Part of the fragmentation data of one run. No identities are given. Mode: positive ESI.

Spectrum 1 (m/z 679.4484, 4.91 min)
(679.439,100)
(89.060,12)
(677.482,12)
(145.123,9)
(147.101,8)
(129.095,8)
(337.204,7)
(150.090,7)
(203.127,7)
(159.139,7)

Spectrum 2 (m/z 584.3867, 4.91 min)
(582.382,100)
(133.084,70)
(299.137,64)
(321.252,50)
(540.246,47)
(461.220,46)
(99.078,43)
(499.351,39)
(244.169,38)
(367.265,38)

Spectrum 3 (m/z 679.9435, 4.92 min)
(679.946,100)
(101.096,11)
(677.469,9)
(677.933,6)
(159.137,6)
(382.818,5)
(143.122,5)
(134.093,5)
(643.002,5)
(319.225,5)

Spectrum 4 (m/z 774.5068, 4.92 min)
(774.503,100)
(101.095,12)
(216.120,10)
(496.312,10)
(332.041,8)
(521.188,8)
(371.238,8)
(203.172,8)
(115.075,7)
(772.517,7)

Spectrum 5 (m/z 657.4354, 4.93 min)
(657.426,100)
(655.421,24)
(87.078,12)
(101.057,9)
(343.222,9)
(339.210,8)
(542.283,7)
(443.286,7)
(613.400,7)
(205.145,7)

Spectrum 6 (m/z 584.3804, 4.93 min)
(584.381,100)
(582.372,18)
(99.083,10)
(265.227,9)
(87.045,9)
(207.978,9)
(304.199,9)
(105.091,9)
(557.852,9)
(325.217,8)

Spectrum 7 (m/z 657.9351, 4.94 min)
(657.929,100)
(656.422,23)
(655.950,15)
(161.116,14)
(654.956,12)
(208.139,12)
(177.108,11)
(655.746,11)
(340.216,11)
(261.145,11)

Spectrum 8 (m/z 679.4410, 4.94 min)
(679.440,100)
(677.460,8)
(642.405,6)
(103.073,5)
(244.164,5)
(278.195,5)
(185.123,4)
(676.477,4)
(251.179,4)
(298.055,4)

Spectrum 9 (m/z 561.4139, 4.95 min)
(561.412,100)
(559.400,35)
(543.399,30)
(133.085,14)
(310.308,13)
(264.126,12)
(103.072,11)
(282.143,11)
(445.784,10)
(221.070,10)

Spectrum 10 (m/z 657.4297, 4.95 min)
(657.426,100)
(655.457,10)
(159.134,5)
(655.404,5)
(80.946,5)
(379.276,5)
(409.287,5)
(608.373,5)
(167.115,4)
(158.127,4)

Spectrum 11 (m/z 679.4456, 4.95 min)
(679.444,100)
(677.486,11)
(676.442,10)
(115.110,9)
(676.954,7)
(348.289,7)
(249.110,7)
(271.148,7)
(429.380,7)
(538.678,6)

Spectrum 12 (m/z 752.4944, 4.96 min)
(752.489,100)
(103.073,11)
(750.015,11)
(453.279,11)
(223.135,9)
(673.762,9)
(237.158,8)
(570.348,8)
(186.123,8)
(624.344,7)

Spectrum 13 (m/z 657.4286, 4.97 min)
(657.430,100)
(186.127,7)
(147.101,7)
(642.625,6)
(654.949,6)
(655.413,5)
(297.975,4)
(376.821,4)
(423.241,4)
(655.469,4)

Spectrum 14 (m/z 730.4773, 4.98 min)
(730.479,100)
(727.993,11)
(208.146,9)
(89.057,9)
(728.470,7)
(147.106,6)
(88.081,6)
(103.071,6)
(667.017,5)
(179.116,5)

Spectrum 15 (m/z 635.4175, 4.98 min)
(635.419,100)
(633.475,75)
(577.340,24)
(321.246,20)
(166.077,13)
(345.021,11)
(123.090,11)
(266.177,9)
(633.395,9)
(179.116,9)

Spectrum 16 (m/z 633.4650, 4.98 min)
(317.208,100)
(631.398,82)
(631.447,79)
(339.253,68)
(487.343,60)
(620.369,58)
(115.966,53)
(439.372,53)
(103.075,49)
(400.225,45)

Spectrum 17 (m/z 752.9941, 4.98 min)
(752.993,100)
(750.009,41)
(750.508,17)
(147.102,13)
(191.124,10)
(251.153,10)
(85.062,10)
(199.075,10)
(164.116,9)
(115.073,9)

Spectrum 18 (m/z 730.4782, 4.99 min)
(730.474,100)
(145.124,7)
(728.465,7)
(727.998,6)
(363.063,5)
(246.974,5)
(720.187,5)
(607.419,5)
(208.141,5)
(147.094,5)

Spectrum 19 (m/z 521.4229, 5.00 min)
(521.428,100)
(347.293,65)
(519.360,30)
(348.302,29)
(279.231,28)
(519.405,20)
(518.318,20)
(207.176,18)
(199.147,16)
(190.164,16)

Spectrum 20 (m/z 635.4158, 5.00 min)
(635.419,100)
(633.482,25)
(506.362,9)
(632.944,9)
(632.469,6)
(208.131,6)
(579.384,6)
(519.026,6)
(428.162,5)
(511.346,5)

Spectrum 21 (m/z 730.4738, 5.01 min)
(730.473,100)
(728.009,6)
(404.205,5)
(162.121,4)
(109.077,4)
(413.769,4)
(163.148,4)
(433.239,4)
(217.155,4)
(339.218,4)

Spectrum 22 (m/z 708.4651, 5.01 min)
(708.458,100)
(706.494,8)
(667.269,7)
(207.207,7)
(145.091,6)
(89.060,6)
(705.960,6)
(207.161,6)
(115.113,5)
(237.929,5)

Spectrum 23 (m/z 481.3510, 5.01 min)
(481.349,100)
(339.248,22)
(479.367,22)
(403.356,13)
(405.337,10)
(465.358,10)
(335.249,8)
(429.339,8)
(365.276,7)
(337.232,7)

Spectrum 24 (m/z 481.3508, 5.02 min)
(481.350,100)
(479.371,25)
(339.253,21)
(465.361,9)
(478.311,7)
(403.344,5)
(447.353,5)
(377.344,5)
(305.248,5)
(442.088,5)

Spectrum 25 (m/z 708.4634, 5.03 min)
(708.463,100)
(661.414,7)
(117.093,7)
(325.206,7)
(705.479,7)
(157.098,6)
(115.072,5)
(648.973,5)
(351.245,5)
(317.199,5)

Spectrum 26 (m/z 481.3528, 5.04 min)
(481.348,100)
(479.372,62)
(479.333,25)
(429.346,21)
(249.163,15)
(339.250,14)
(283.178,13)
(263.234,12)
(259.202,11)
(280.213,10)

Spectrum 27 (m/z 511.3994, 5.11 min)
(509.380,100)
(493.396,16)
(339.248,12)
(351.246,12)
(475.385,9)
(439.358,8)
(131.084,8)
(265.212,8)
(317.281,8)
(459.380,8)

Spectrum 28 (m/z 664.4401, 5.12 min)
(664.444,100)
(661.409,30)
(391.314,17)
(662.435,17)
(625.247,15)
(523.052,14)
(551.342,14)
(340.056,14)
(159.136,14)
(427.159,13)

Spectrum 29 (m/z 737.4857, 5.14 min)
(737.485,100)
(734.474,11)
(735.514,8)
(734.998,7)
(111.117,7)
(379.012,7)
(386.259,7)
(404.769,7)
(85.060,6)
(188.837,6)

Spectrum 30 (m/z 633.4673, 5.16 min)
(633.471,100)
(631.451,37)
(339.250,11)
(317.210,11)
(630.441,8)
(373.206,6)
(631.078,5)
(288.195,4)
(591.219,4)
(158.975,4)

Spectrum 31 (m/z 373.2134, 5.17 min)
(373.217,100)
(247.172,37)
(87.038,33)
(369.846,31)
(223.172,30)
(246.897,28)
(241.164,22)
(181.191,18)
(371.234,17)
(371.347,16)

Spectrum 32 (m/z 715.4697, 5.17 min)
(715.471,100)
(133.089,13)
(713.450,13)
(713.497,10)
(387.166,8)
(122.971,7)
(272.084,7)
(383.177,7)
(487.184,7)
(285.116,7)

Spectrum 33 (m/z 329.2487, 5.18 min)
(329.250,100)
(135.117,23)
(147.114,20)
(247.169,20)
(313.276,18)
(161.134,16)
(269.226,15)
(137.130,14)
(205.124,14)
(175.153,14)

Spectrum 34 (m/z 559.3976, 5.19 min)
(559.400,100)
(557.369,35)
(222.157,18)
(207.173,16)
(541.388,15)
(337.233,13)
(127.111,12)
(280.192,11)
(190.157,10)
(283.123,10)

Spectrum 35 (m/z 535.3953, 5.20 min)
(535.395,100)
(533.383,66)
(339.250,46)
(519.413,14)
(340.250,12)
(533.673,11)
(501.395,10)
(521.437,10)
(517.389,9)
(361.253,8)

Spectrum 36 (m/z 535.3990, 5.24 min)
(535.399,100)
(339.254,73)
(533.385,55)
(340.251,15)
(501.390,11)
(519.408,10)
(404.290,9)
(129.051,9)
(253.140,9)
(319.226,9)

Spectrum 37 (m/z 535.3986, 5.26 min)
(535.397,100)
(339.252,66)
(533.381,50)
(340.254,9)
(253.137,6)
(140.068,3)
(337.238,3)
(519.400,3)
(311.224,3)
(501.406,3)

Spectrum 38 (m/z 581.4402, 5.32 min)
(581.441,100)
(579.427,16)
(579.334,14)
(503.420,7)
(562.502,7)
(417.356,7)
(160.120,6)
(299.181,6)
(259.171,6)
(514.302,6)

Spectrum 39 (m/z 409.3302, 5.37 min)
(409.329,100)
(329.321,26)
(389.279,12)
(166.163,11)
(366.374,11)
(224.094,10)
(249.254,10)
(407.317,10)
(299.188,9)
(347.307,9)

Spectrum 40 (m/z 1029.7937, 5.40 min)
(561.413,100)
(562.416,31)
(491.374,26)
(563.420,10)
(492.373,7)
(493.382,4)
(564.431,4)
(489.349,3)
(559.401,3)
(595.353,2)

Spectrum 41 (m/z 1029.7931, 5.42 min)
(561.413,100)
(562.418,31)
(491.372,21)
(563.424,19)
(559.398,7)
(492.374,5)
(564.426,5)
(583.394,3)
(489.354,2)
(490.358,2)

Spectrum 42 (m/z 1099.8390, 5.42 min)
(561.413,100)
(562.416,31)
(563.426,20)
(559.395,9)
(564.427,7)
(633.467,7)
(631.455,4)
(560.400,4)
(635.483,3)
(634.466,3)

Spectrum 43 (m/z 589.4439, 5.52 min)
(589.444,100)
(339.251,34)
(587.552,29)
(587.427,15)
(279.234,10)
(557.458,9)
(586.414,7)
(340.262,6)
(362.238,6)
(361.236,5)

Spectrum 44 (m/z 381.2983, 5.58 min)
(381.303,100)
(379.284,11)
(185.115,9)
(199.146,9)
(365.312,9)
(363.332,8)
(224.969,8)
(203.996,8)
(237.112,7)
(379.171,7)

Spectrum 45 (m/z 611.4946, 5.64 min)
(295.229,100)
(296.232,26)
(277.215,15)
(609.339,11)
(281.251,11)
(337.233,10)
(299.260,9)
(335.212,8)
(609.466,8)
(575.470,8)

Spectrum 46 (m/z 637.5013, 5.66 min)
(637.501,100)
(635.478,29)
(634.473,28)
(616.487,3)
(355.242,2)
(619.490,2)
(87.080,2)
(517.325,2)
(593.433,2)
(157.107,2)

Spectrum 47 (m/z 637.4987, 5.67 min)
(637.500,100)
(635.478,23)
(634.470,20)
(361.233,4)
(634.411,3)
(355.249,3)
(610.315,2)
(601.511,2)
(607.809,2)
(498.341,2)

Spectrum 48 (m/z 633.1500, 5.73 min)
(633.149,100)
(373.100,13)
(631.448,11)
(357.066,11)
(339.167,7)
(630.453,6)
(630.080,6)
(372.101,6)
(356.082,6)
(223.068,5)

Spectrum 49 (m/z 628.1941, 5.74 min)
(355.067,100)
(371.103,80)
(223.063,66)
(372.101,49)
(356.074,43)
(429.088,33)
(299.065,28)
(341.018,26)
(445.121,26)
(373.100,21)

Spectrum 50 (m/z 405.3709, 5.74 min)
(405.375,100)
(137.133,12)
(279.234,11)
(124.119,9)
(205.200,9)
(133.103,9)
(163.121,8)
(201.167,8)
(251.206,8)
(318.293,8)

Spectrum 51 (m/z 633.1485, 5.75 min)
(633.148,100)
(631.449,25)
(223.063,15)
(371.099,11)
(373.095,10)
(353.233,10)
(447.115,7)
(299.088,7)
(335.150,7)
(615.512,6)

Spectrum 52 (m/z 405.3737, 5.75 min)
(405.375,100)
(360.322,11)
(279.233,10)
(111.115,9)
(209.152,9)
(386.243,7)
(249.259,6)
(173.131,6)
(293.253,6)
(182.141,6)

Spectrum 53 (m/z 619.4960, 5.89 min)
(619.491,100)
(617.476,84)
(339.250,20)
(337.237,11)
(540.007,5)
(340.251,3)
(616.467,3)
(331.957,2)
(338.236,2)
(477.991,2)

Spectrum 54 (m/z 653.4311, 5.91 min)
(391.199,100)
(653.431,51)
(373.185,43)
(393.196,31)
(392.203,31)
(651.413,23)
(375.183,15)
(371.166,12)
(389.184,9)
(299.256,8)

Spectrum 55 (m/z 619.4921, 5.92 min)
(619.491,100)
(339.251,31)
(617.477,26)
(340.254,7)
(540.006,2)
(337.234,2)
(341.256,1)
(338.237,1)
(477.988,1)
(558.015,1)

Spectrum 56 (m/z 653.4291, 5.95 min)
(391.201,100)
(393.197,41)
(653.430,33)
(373.192,28)
(392.204,21)
(299.263,15)
(375.192,14)
(281.252,13)
(371.173,8)
(389.187,8)

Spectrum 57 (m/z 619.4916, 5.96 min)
(619.491,100)
(339.251,17)
(617.478,10)
(340.255,3)
(337.236,2)
(540.003,2)
(477.990,1)

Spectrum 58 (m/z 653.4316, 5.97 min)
(391.199,100)
(393.196,27)
(653.435,27)
(373.190,25)
(392.199,20)
(371.174,16)
(389.183,12)
(375.185,8)
(281.246,6)
(651.411,5)

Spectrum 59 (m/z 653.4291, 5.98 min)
(391.200,100)
(653.428,43)
(393.198,40)
(373.186,37)
(389.182,23)
(392.204,23)
(371.173,18)
(375.187,13)
(281.248,9)
(394.194,9)

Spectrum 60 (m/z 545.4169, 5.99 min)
(545.417,100)
(265.178,17)
(543.398,5)
(304.198,5)
(434.405,4)
(543.480,3)
(173.132,3)
(331.263,3)
(524.470,3)
(489.310,3)

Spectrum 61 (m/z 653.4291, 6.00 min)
(391.200,100)
(373.189,48)
(393.196,36)
(653.426,28)
(375.189,22)
(392.202,21)
(389.185,18)
(394.196,14)
(371.178,12)
(281.250,8)

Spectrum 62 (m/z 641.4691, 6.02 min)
(641.474,100)
(361.233,15)
(639.456,8)
(362.240,3)
(638.411,2)
(325.209,1)
(426.140,1)
(639.758,1)
(591.594,1)
(639.293,1)

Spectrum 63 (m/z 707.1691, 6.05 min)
(707.170,100)
(372.101,9)
(373.109,9)
(431.088,6)
(224.065,6)
(355.062,5)
(371.103,4)
(223.068,4)
(342.020,3)
(374.102,3)

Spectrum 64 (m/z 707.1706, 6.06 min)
(707.167,100)
(447.119,5)
(357.069,5)
(372.108,5)
(355.069,5)
(641.467,5)
(373.103,3)
(299.057,3)
(356.072,3)
(225.066,2)

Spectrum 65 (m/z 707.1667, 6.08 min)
(707.172,100)
(641.477,17)
(223.059,9)
(355.071,9)
(446.115,9)
(432.086,8)
(373.106,7)
(619.488,6)
(357.077,6)
(297.076,6)

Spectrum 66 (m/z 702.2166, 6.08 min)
(663.456,100)
(664.463,78)
(371.102,44)
(223.065,36)
(355.068,31)
(299.074,30)
(429.086,27)
(403.155,21)
(267.005,20)
(445.121,20)

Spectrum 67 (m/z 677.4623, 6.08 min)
(641.471,100)
(361.231,39)
(642.474,32)
(643.481,13)
(643.432,9)
(677.464,6)
(633.452,5)
(363.239,5)
(644.426,5)
(362.234,4)

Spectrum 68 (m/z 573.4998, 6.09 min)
(573.497,100)
(559.473,72)
(405.379,35)
(435.352,21)
(391.359,19)
(571.441,18)
(221.152,17)
(155.110,15)
(125.132,13)
(141.125,12)

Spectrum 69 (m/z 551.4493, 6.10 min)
(533.462,100)
(298.354,84)
(163.147,67)
(465.679,64)
(256.832,60)
(161.129,59)
(346.318,55)
(408.454,53)
(190.907,51)
(393.193,49)

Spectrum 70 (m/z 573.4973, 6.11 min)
(573.495,100)
(559.473,82)
(541.469,25)
(571.446,24)
(405.377,19)
(571.394,15)
(191.113,14)
(293.250,13)
(339.227,12)
(175.150,12)

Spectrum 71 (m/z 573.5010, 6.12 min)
(573.498,100)
(559.464,58)
(477.395,26)
(485.902,20)
(449.365,19)
(541.459,19)
(293.248,18)
(123.115,18)
(273.178,15)
(111.114,14)

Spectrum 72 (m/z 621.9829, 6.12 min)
(619.491,100)
(339.254,38)
(540.006,11)
(340.257,9)
(476.002,6)
(477.989,5)
(558.023,5)
(393.975,4)
(619.432,4)
(455.986,4)

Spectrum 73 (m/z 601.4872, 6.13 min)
(599.464,100)
(601.481,83)
(581.505,11)
(285.145,9)
(261.034,9)
(171.061,7)
(254.255,6)
(562.464,6)
(165.130,6)
(190.906,6)

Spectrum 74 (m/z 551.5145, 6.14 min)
(551.512,100)
(296.258,82)
(282.279,66)
(527.220,41)
(548.441,39)
(416.745,37)
(517.458,37)
(533.462,37)
(468.437,35)
(238.190,34)

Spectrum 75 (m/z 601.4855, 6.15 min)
(601.483,100)
(599.463,47)
(281.250,10)
(299.258,8)
(433.364,6)
(321.240,5)
(580.498,4)
(282.246,4)
(300.267,4)
(565.394,4)

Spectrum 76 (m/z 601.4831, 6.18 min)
(601.484,100)
(599.464,82)
(299.261,23)
(281.247,17)
(300.261,9)
(267.080,9)
(282.244,9)
(562.496,9)
(320.225,8)
(264.241,7)

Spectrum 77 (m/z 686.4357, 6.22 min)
(686.428,100)
(363.155,46)
(90.980,38)
(559.515,36)
(194.119,36)
(391.208,35)
(647.492,35)
(432.713,33)
(515.671,31)
(545.312,28)

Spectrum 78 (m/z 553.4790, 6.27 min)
(550.631,100)
(551.630,46)
(489.470,23)
(499.461,8)
(532.067,8)
(517.455,7)
(535.473,7)
(519.475,7)
(158.965,6)
(475.495,6)

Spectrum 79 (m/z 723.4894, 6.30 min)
(685.436,100)
(686.442,37)
(663.457,13)
(607.398,10)
(664.458,10)
(551.331,8)
(608.393,7)
(495.267,7)
(687.437,6)
(685.561,5)

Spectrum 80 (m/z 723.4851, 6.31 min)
(685.438,100)
(686.438,32)
(663.456,11)
(687.439,10)
(607.390,9)
(664.464,7)
(551.325,7)
(495.266,3)
(685.638,3)
(553.337,3)

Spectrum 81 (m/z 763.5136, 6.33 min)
(101.070,100)
(102.072,19)
(258.820,18)
(206.882,17)
(664.472,16)
(737.914,15)
(201.930,14)
(335.060,14)
(599.437,14)
(279.237,13)

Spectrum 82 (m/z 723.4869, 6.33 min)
(685.435,100)
(686.441,38)
(663.454,17)
(664.456,8)
(687.439,7)
(607.388,6)
(608.382,5)
(495.265,4)
(665.464,3)
(551.325,3)

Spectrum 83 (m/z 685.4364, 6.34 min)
(685.436,100)
(645.446,1)

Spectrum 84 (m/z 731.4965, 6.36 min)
(687.443,100)
(686.439,50)
(688.458,21)
(685.434,12)
(445.928,9)
(551.868,9)
(675.425,9)
(695.425,9)
(208.893,8)
(272.972,8)

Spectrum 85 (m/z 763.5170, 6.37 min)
(101.070,100)
(102.075,33)
(761.411,15)
(321.235,14)
(124.088,12)
(643.418,12)
(111.073,11)
(491.683,10)
(599.469,10)
(374.899,9)

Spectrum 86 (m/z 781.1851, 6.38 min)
(781.188,100)
(777.562,22)
(546.967,17)
(373.087,17)
(299.084,16)
(437.191,15)
(115.085,14)
(342.016,14)
(648.537,14)
(667.436,14)

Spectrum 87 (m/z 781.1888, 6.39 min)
(781.189,100)
(355.070,15)
(445.123,15)
(371.101,13)
(357.065,12)
(373.107,12)
(356.081,11)
(225.057,9)
(124.087,8)
(372.100,8)

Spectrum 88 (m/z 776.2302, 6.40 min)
(355.070,100)
(371.106,100)
(299.062,47)
(359.028,45)
(223.065,30)
(357.072,24)
(372.098,24)
(281.055,23)
(225.047,22)
(429.086,22)

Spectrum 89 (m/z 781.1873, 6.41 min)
(781.185,100)
(446.123,8)
(355.070,7)
(371.106,7)
(373.106,5)
(431.088,4)
(356.070,4)
(301.059,4)
(663.451,4)
(358.069,4)

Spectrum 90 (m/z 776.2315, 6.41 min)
(355.072,100)
(371.104,71)
(429.090,40)
(223.066,39)
(299.062,35)
(372.104,32)
(341.021,29)
(281.050,26)
(359.025,25)
(445.118,23)

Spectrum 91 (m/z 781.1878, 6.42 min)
(781.186,100)
(372.103,15)
(357.064,11)
(356.070,10)
(341.010,9)
(431.080,9)
(373.108,8)
(355.072,8)
(447.124,8)
(299.063,8)

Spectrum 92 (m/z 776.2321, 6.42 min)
(371.103,100)
(355.072,77)
(372.105,73)
(429.095,39)
(223.065,35)
(359.027,34)
(299.065,32)
(281.052,29)
(373.103,28)
(297.091,28)

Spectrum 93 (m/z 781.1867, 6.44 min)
(781.188,100)
(372.109,15)
(356.063,13)
(373.094,9)
(355.073,8)
(247.832,8)
(371.096,7)
(504.104,7)
(117.073,6)
(285.016,6)

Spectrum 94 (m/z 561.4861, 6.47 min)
(561.486,100)
(559.526,72)
(559.433,14)
(80.947,14)
(144.006,14)
(82.940,12)
(366.825,12)
(148.980,12)
(558.403,12)
(445.405,11)

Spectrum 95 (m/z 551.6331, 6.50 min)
(551.629,100)
(215.125,10)
(264.941,10)
(428.667,9)
(525.912,9)
(506.187,9)
(549.181,9)
(268.944,9)
(425.466,9)
(183.966,8)

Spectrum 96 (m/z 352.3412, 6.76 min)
(329.326,100)
(352.342,80)
(330.323,23)
(311.312,18)
(143.123,12)
(99.059,10)
(127.147,8)
(300.282,7)
(331.316,7)
(193.167,6)

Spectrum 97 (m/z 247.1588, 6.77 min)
(124.085,100)
(176.860,13)
(125.090,11)
(98.079,10)
(107.964,10)
(189.127,9)
(80.945,8)
(176.897,8)
(243.901,6)
(182.015,5)

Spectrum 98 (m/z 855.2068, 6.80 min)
(855.205,100)
(371.105,31)
(355.070,19)
(429.090,15)
(299.066,13)
(373.100,12)
(446.125,12)
(357.070,12)
(356.072,10)
(301.061,9)

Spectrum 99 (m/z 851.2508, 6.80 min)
(355.069,100)
(371.101,98)
(445.118,62)
(429.092,58)
(430.096,51)
(359.027,40)
(341.018,37)
(299.066,34)
(356.082,32)
(281.053,26)

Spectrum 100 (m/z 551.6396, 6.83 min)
(298.346,100)
(470.339,74)
(80.945,65)
(550.132,42)
(246.927,41)
(320.962,41)
(255.122,38)
(381.189,38)
(138.914,37)
(300.137,36)

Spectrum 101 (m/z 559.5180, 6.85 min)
(559.525,100)
(206.897,18)
(80.947,15)
(218.916,14)
(284.917,14)
(226.949,13)
(472.957,12)
(499.378,11)
(266.848,10)
(178.009,9)

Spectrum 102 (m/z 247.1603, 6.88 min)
(124.086,100)
(165.111,11)
(206.142,8)
(189.109,7)
(125.089,7)
(80.942,6)
(119.965,4)
(163.961,4)
(148.088,3)

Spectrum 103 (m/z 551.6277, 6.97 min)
(551.632,100)
(437.184,14)
(196.864,12)
(225.089,10)
(209.128,10)
(414.739,10)
(265.250,9)
(295.309,9)
(355.807,9)
(403.011,9)

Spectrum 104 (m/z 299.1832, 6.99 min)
(299.181,100)
(282.275,10)
(253.164,9)
(241.035,9)
(82.945,8)
(184.892,8)
(90.975,6)
(215.031,6)
(297.147,6)

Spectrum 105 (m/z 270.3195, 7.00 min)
(270.318,100)
(265.978,9)
(225.044,8)
(186.221,8)
(265.880,7)
(115.963,7)
(254.245,7)
(268.141,5)
(82.936,4)

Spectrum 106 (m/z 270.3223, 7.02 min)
(80.947,100)
(255.255,45)
(148.971,33)
(231.897,24)

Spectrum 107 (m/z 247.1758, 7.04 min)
(124.087,100)
(148.084,24)
(165.107,13)
(206.136,11)
(180.924,8)
(80.908,7)
(124.062,7)
(223.878,5)
(237.891,5)
(107.967,5)

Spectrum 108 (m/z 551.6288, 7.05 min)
(551.634,100)
(179.076,18)
(301.134,17)
(175.029,14)
(80.944,12)
(317.210,12)
(345.240,12)
(298.356,12)
(125.058,11)
(312.935,11)

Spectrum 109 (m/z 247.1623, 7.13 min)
(124.086,100)
(125.089,12)
(206.139,10)
(80.944,10)
(189.109,6)
(106.143,5)
(148.091,5)
(193.925,4)
(149.072,3)
(237.893,2)

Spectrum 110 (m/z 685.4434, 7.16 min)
(685.438,100)
(569.382,38)
(80.944,16)
(345.134,12)
(296.230,11)
(683.437,10)
(335.299,10)
(429.095,10)
(342.019,10)
(356.986,10)

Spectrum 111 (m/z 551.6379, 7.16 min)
(551.631,100)
(158.967,8)
(256.823,8)
(80.944,7)
(449.293,7)
(437.284,7)
(196.978,7)
(238.907,7)
(274.965,7)
(493.131,7)

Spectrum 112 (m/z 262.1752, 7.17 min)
(133.989,100)
(245.242,78)
(239.881,71)
(183.037,69)
(134.014,65)
(82.942,45)

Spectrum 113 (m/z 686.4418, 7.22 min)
(686.441,100)
(573.005,23)
(255.985,18)
(272.974,17)
(684.201,17)
(127.073,15)
(252.877,15)
(351.734,15)
(432.085,14)
(596.771,14)

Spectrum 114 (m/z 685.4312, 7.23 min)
(685.440,100)
(344.859,9)
(431.082,9)
(261.128,8)
(451.926,8)
(218.916,7)
(388.286,7)
(512.933,7)
(122.937,7)
(416.007,7)

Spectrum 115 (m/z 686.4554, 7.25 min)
(686.445,100)
(206.897,46)
(270.774,36)
(411.235,30)
(342.879,28)
(519.953,28)
(394.781,27)
(261.107,26)
(332.314,26)
(522.963,26)

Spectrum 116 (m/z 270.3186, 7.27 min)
(270.319,100)
(186.221,12)
(242.246,8)
(207.993,8)
(254.245,7)
(80.947,6)
(146.072,6)
(132.986,6)
(227.181,5)
(231.021,5)

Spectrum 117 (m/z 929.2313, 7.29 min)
(929.228,100)
(373.097,24)
(355.072,21)
(372.104,20)
(280.901,15)
(325.300,13)
(319.005,13)
(448.102,12)
(445.125,12)
(654.947,12)

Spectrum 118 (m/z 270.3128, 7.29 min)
(254.255,100)
(82.944,57)
(230.144,56)
(200.853,51)

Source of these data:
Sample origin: Homo sapiens
MS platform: maXis
Dataset: DrugMetabolism
Accession: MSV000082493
